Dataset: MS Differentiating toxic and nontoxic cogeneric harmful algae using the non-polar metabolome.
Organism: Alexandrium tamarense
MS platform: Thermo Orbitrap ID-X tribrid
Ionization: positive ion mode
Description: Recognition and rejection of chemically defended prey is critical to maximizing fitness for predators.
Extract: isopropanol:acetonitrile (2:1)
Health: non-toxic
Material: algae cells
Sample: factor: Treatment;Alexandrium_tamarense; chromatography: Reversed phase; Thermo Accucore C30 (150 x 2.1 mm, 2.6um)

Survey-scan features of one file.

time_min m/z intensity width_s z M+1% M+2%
2.74 777.456 1.4e6 2 1 42 -
2.74 388.342 1.1e6 7 1 25 -
2.74 764.607 1.0e6 2 - - -
2.74 741.640 1.0e6 2 - - -
2.74 359.316 7.7e5 4 - - -
2.74 647.450 6.9e5 3 - - -
2.74 702.552 6.8e5 2 - - -
2.74 984.677 6.4e5 10 - - -
2.74 665.418 6.1e5 3 - - -
2.74 376.342 5.3e5 3 - - -
2.74 770.668 5.0e5 2 - - -
2.74 782.484 5.0e5 4 - - -
2.74 724.536 5.0e5 3 1 46 -
2.74 647.428 4.8e5 3 - - -
2.74 888.656 4.2e5 4 - - -
2.74 714.552 3.4e5 3 - - -
2.75 621.311 2.4e6 3 1 36 -
2.75 396.347 1.6e6 3 1 31 -
2.75 764.568 1.2e6 3 1 49 -
2.75 660.462 7.4e5 3 1 51 -
2.75 862.583 7.0e5 3 - - -
2.75 666.494 4.7e5 3 - - -
2.75 694.466 4.5e5 3 - - -
2.75 341.305 4.2e5 4 - - -
2.76 732.541 2.1e6 3 1 47 -
2.76 1150.794 1.1e6 3 - - -
2.76 1715.034 1.0e6 2 1 101 73
2.76 904.524 7.9e5 4 1 77 -
2.76 680.531 4.4e5 5 - - -
2.77 804.492 4.6e5 4 - - -
2.78 854.578 3.1e6 4 1 43 13
2.78 760.500 2.1e6 4 1 35 -
2.78 868.594 2.1e6 3 1 59 -
2.78 173.448 1.0e6 5 - - -
2.78 830.542 4.1e5 4 - - -
2.78 985.681 3.8e5 8 - - -
2.78 257.190 3.8e5 3 - - -
2.79 767.474 3.1e6 3 1 42 -
2.79 888.599 1.9e6 3 - - -
2.79 1741.050 1.8e6 3 1 161 82
2.79 749.461 7.6e5 4 - - -
2.79 642.494 6.3e5 6 1 44 -
2.79 587.410 5.6e5 3 - - -
2.79 778.290 5.3e5 3 - - -
2.79 790.784 4.5e5 3 - - -
2.79 849.628 4.4e5 4 - - -
2.79 888.534 3.4e5 4 - - -
2.80 811.511 2.1e6 4 - - -
2.80 754.477 8.0e5 3 - - -
2.80 810.515 6.3e5 4 - - -
2.80 622.447 5.8e5 3 1 41 -
2.80 809.500 5.0e5 4 - - -
2.80 865.579 4.9e5 5 - - -
2.80 848.623 4.8e5 5 - - -
2.80 825.526 4.2e5 3 - - -
2.80 1576.963 4.1e5 4 1 96 -
2.80 889.536 3.9e5 4 - - -
2.80 740.486 3.4e5 5 - - -
2.81 692.489 1.1e6 9 1 53 -
2.81 805.429 9.3e5 4 1 37 -
2.81 852.620 5.5e5 2 - - -
2.81 749.463 5.4e5 2 - - -
2.81 728.568 4.6e5 3 - - -
2.81 680.510 4.5e5 4 - - -
2.81 675.462 3.5e5 4 - - -
2.82 886.583 2.7e6 5 1 40 -
2.82 810.496 1.9e6 4 1 46 30
2.82 694.504 8.6e5 8 1 59 -
2.82 846.588 7.7e5 3 1 55 -
2.82 710.499 6.2e5 8 1 44 -
2.82 956.682 6.0e5 4 - - -
2.82 844.593 5.3e5 3 1 55 -
2.82 979.539 5.1e5 3 - - -
2.82 762.531 4.5e5 7 - - -
2.82 844.557 4.1e5 5 - - -
2.82 662.499 3.5e5 2 - - -
2.83 950.584 2.7e6 4 1 60 15
2.83 416.373 1.5e6 4 1 25 -
2.83 436.342 1.4e6 3 1 21 -
2.83 1004.682 5.6e5 3 - - -
2.83 367.336 5.2e5 2 - - -
2.83 922.560 5.2e5 4 - - -
2.83 508.556 4.0e5 3 - - -
2.83 1006.698 1.4e6 4 1 70 31
2.83 934.641 1.3e6 3 1 67 17
2.83 946.641 1.2e6 3 1 57 -
2.83 779.472 1.0e6 2 - - -
2.83 850.583 8.4e5 5 1 77 -
2.83 636.505 6.9e5 3 - - -
2.83 857.610 3.2e5 4 - - -
2.84 874.641 1.6e6 4 1 56 -
2.84 700.536 1.6e6 4 1 42 -
2.84 734.557 1.5e6 4 1 48 -
2.84 706.526 7.6e5 5 1 45 -
2.84 1744.069 7.6e5 2 - - -
2.84 550.468 5.1e5 3 - - -
2.84 940.651 4.4e5 9 1 79 -
2.85 983.574 1.4e6 7 1 74 -
2.85 904.724 9.2e5 4 1 64 -
2.85 1542.997 5.9e5 4 - - -
2.85 1020.714 5.2e5 3 - - -
2.86 770.557 1.5e6 4 - - -
2.86 784.573 1.5e6 6 - - -
2.86 817.556 5.6e5 6 - - -
2.86 596.223 5.5e5 4 - - -
2.86 1046.678 4.7e5 5 - - -
2.87 1935.165 3.0e6 4 1 128 77
2.87 173.449 1.3e6 6 - - -
2.87 1004.631 1.1e6 6 - - -
2.87 895.496 7.8e5 3 1 68 -
2.87 1750.036 7.7e5 6 1 110 -
2.87 868.651 6.5e5 4 - - -
2.87 800.531 5.1e5 4 - - -
2.88 856.594 2.6e6 4 1 65 18
2.88 870.609 2.2e6 4 1 54 -
2.88 814.529 2.1e6 4 1 22 -
2.88 635.467 1.2e6 3 1 35 -
2.88 589.425 1.1e6 3 1 55 -
2.88 792.824 6.5e5 4 - - -
2.88 828.562 6.4e5 4 - - -
2.88 780.282 5.6e5 4 - - -
2.88 1047.681 5.5e5 5 - - -
2.88 822.528 4.6e5 7 - - -
2.88 624.462 4.2e5 4 1 53 -
2.88 1851.272 4.1e5 4 - - -
2.88 1584.033 4.0e5 3 - - -
2.88 1060.694 4.0e5 5 1 85 -
2.89 766.583 2.0e6 3 1 30 -
2.89 173.448 1.4e6 3 - - -
2.89 851.563 1.0e6 7 - - -
2.89 827.541 9.3e5 3 - - -
2.89 751.479 8.6e5 2 1 37 -
2.89 785.576 8.0e5 6 - - -
2.89 746.557 6.9e5 4 - - -
2.89 864.575 5.6e5 13 - - -
2.89 335.258 4.1e5 3 - - -
2.89 798.517 4.0e5 3 - - -
2.89 842.578 3.5e5 3 - - -
2.90 744.541 2.9e6 3 1 54 -
2.90 340.357 2.0e6 4 1 24 -
2.90 905.574 1.2e6 4 1 65 -
2.90 812.512 1.1e6 6 1 49 -
2.90 1005.634 8.1e5 6 - - -
2.90 1563.964 7.6e5 4 - - -
2.90 807.445 7.2e5 6 1 63 -
2.90 848.588 4.6e5 5 - - -
2.91 437.483 2.5e6 4 1 30 -
2.91 908.625 9.8e5 3 1 59 -
2.91 726.552 5.9e5 3 - - -
2.91 758.547 4.0e5 3 - - -
2.91 721.524 3.3e5 3 - - -
2.92 788.567 1.9e6 3 1 39 -
2.92 850.560 1.6e6 6 - - -
2.92 696.520 1.2e6 4 1 65 -
2.92 406.217 8.3e5 7 - - -
2.92 712.515 7.2e5 7 1 49 -
2.92 1000.599 6.9e5 3 1 59 -
2.92 826.619 6.7e5 2 - - -
2.92 810.588 5.3e5 7 - - -
2.92 642.473 4.3e5 3 - - -
2.92 612.483 4.3e5 3 - - -
2.93 830.578 2.0e6 3 1 48 -
2.93 806.509 8.9e5 3 - - -
2.93 831.492 7.3e5 3 1 50 -
2.93 852.557 5.5e5 6 - - -
2.93 695.508 4.6e5 7 - - -
2.93 810.515 3.8e5 3 - - -
2.94 780.493 1.2e6 4 1 47 -
2.94 478.389 5.6e5 5 - - -
2.94 724.551 4.0e5 8 1 64 -
2.94 865.578 3.6e5 4 1 55 -
2.94 458.420 3.5e5 3 - - -
2.94 1137.865 3.2e5 2 - - -
2.94 958.698 9.9e5 7 1 78 -
2.94 842.554 6.6e5 3 1 53 17
2.94 416.373 6.2e5 6 - - -
2.94 701.476 3.9e5 3 - - -
2.95 832.572 1.3e6 6 1 47 14
2.95 796.615 1.2e6 3 1 42 -
2.95 759.661 9.2e5 5 1 64 -
2.95 413.421 9.1e5 4 1 23 -
2.96 391.366 1.5e6 3 1 26 -
2.96 710.578 1.0e6 3 1 55 -
2.96 506.442 1.0e6 4 1 26 -
2.96 436.342 8.0e5 7 - - -
2.96 442.473 6.9e5 3 1 34 -
2.96 759.743 4.0e5 3 1 78 -
2.97 414.442 7.9e5 4 1 31 -
2.97 601.444 6.4e5 4 1 51 -
2.97 825.584 5.9e5 4 1 64 -
2.97 699.460 4.1e5 3 1 50 -
2.98 793.486 2.6e6 3 1 44 12
2.98 846.609 1.3e6 4 1 55 -
2.98 624.520 8.3e5 4 1 32 -
2.98 561.451 6.1e5 6 1 38 -
2.98 596.489 4.6e5 6 - - -
2.99 816.562 6.4e5 4 1 51 -
2.99 1583.028 4.8e5 3 1 91 52
2.99 790.562 3.5e5 6 - - -
3.00 1006.698 2.1e6 4 1 62 24
